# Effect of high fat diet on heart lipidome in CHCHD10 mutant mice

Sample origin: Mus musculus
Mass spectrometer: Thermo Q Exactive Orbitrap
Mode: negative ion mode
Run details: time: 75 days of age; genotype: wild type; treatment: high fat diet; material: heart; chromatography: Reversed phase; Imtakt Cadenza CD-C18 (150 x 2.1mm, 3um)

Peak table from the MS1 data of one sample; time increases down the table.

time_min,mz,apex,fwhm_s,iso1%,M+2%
24.84,852.5765,8.6e4,5,-,-
24.84,788.5228,8.5e4,5,41,-
24.84,773.5349,8.1e4,6,-,-
24.84,828.5771,8.0e4,6,-,-
24.84,722.5152,6.2e4,6,-,-
24.88,255.8227,7.5e4,111,-,-
24.90,257.8197,7.0e4,121,-,-
25.16,396.1470,1.5e5,145,-,-
25.24,832.6089,1.1e5,5,-,-
25.24,879.5980,6.1e4,5,-,-
25.30,424.1787,9.9e4,144,28,-
25.38,271.0554,1.1e5,207,-,-
25.40,410.1629,1.4e5,144,-,-
25.46,492.1103,2.0e5,146,24,-
25.54,1190.0654,6.9e4,8,92,54
25.58,494.1069,2.3e5,142,27,48
25.91,1258.1282,1.7e5,9,99,60
26.61,393.1728,8.5e4,162,-,-
26.86,379.1571,8.9e4,150,-,-
26.91,407.1883,6.3e4,146,-,-
27.31,231.9322,1.8e5,13,-,-
27.33,299.9198,5.5e4,17,-,-
27.35,254.0652,1.0e5,212,-,-
27.37,554.8925,7.0e4,6,-,-
27.37,387.1156,5.7e4,17,-,-
27.39,537.9024,2.9e5,9,10,-
27.39,469.9142,1.9e5,9,-,-
27.39,333.9389,1.5e5,11,-,-
27.39,367.9073,7.8e4,14,-,-
27.39,458.0283,7.5e4,7,16,-
27.39,594.0035,7.1e4,7,-,-
27.39,661.9913,6.7e4,7,-,-
27.39,526.0159,6.4e4,9,-,-
27.39,595.8615,6.2e4,6,-,-
27.39,374.9073,6.0e4,11,-,-
27.39,622.8796,5.9e4,6,-,-
27.39,663.8491,5.9e4,6,-,-
27.39,527.8730,5.7e4,6,-,-
27.41,605.8907,3.0e5,9,11,-
27.41,673.8781,2.2e5,9,-,-
